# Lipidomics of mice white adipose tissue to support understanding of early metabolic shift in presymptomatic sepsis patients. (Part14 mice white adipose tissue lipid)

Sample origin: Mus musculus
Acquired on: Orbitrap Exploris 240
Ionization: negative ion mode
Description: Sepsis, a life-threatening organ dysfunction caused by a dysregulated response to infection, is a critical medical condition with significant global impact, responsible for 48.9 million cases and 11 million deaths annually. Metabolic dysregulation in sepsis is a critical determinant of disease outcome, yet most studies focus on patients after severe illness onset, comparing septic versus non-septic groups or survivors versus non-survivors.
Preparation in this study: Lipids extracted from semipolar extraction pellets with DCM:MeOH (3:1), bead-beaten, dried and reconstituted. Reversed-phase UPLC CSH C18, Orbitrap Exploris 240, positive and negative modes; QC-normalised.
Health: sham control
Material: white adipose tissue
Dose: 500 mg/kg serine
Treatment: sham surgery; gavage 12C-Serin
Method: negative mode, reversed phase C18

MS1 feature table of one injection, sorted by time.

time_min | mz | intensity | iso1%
1.98 | 585.981 | 2.6e5 | -
1.98 | 655.976 | 2.4e5 | 54
1.98 | 587.978 | 2.3e5 | 52
1.98 | 606.038 | 2.2e5 | 42
1.99 | 577.085 | 5.5e5 | 42
1.99 | 586.981 | 1.7e5 | -
1.99 | 645.947 | 1.4e5 | -
2.00 | 681.023 | 1.1e5 | -
2.01 | 255.770 | 2.1e5 | -
2.01 | 299.026 | 2.0e5 | -
2.01 | 714.034 | 2.0e5 | -
2.01 | 203.074 | 1.7e5 | -
2.01 | 638.834 | 1.5e5 | -
2.01 | 720.977 | 1.4e5 | -
2.01 | 632.817 | 1.3e5 | -
2.01 | 227.496 | 1.2e5 | -
2.01 | 689.015 | 1.1e5 | -
2.01 | 253.773 | 8.5e4 | -
2.03 | 658.004 | 5.5e5 | 58
2.03 | 730.039 | 4.4e5 | -
2.03 | 561.131 | 4.3e5 | 41
2.03 | 719.092 | 4.3e5 | -
2.03 | 695.109 | 4.1e5 | 49
2.03 | 1122.191 | 3.5e5 | 101
2.03 | 667.116 | 3.3e5 | -
2.03 | 623.109 | 3.2e5 | 56
2.03 | 738.015 | 2.7e5 | 65
2.03 | 575.107 | 2.6e5 | -
2.03 | 371.066 | 2.5e5 | -
2.03 | 570.846 | 2.4e5 | -
2.03 | 697.048 | 2.0e5 | 69
2.03 | 694.110 | 1.6e5 | -
2.03 | 615.118 | 1.2e5 | -
2.03 | 700.804 | 1.1e5 | -
2.03 | 227.491 | 1.0e5 | -
2.03 | 461.116 | 8.6e4 | -
2.03 | 666.119 | 8.4e4 | -
2.04 | 297.047 | 6.0e5 | -
2.04 | 225.025 | 5.8e5 | -
2.04 | 607.137 | 5.1e5 | 41
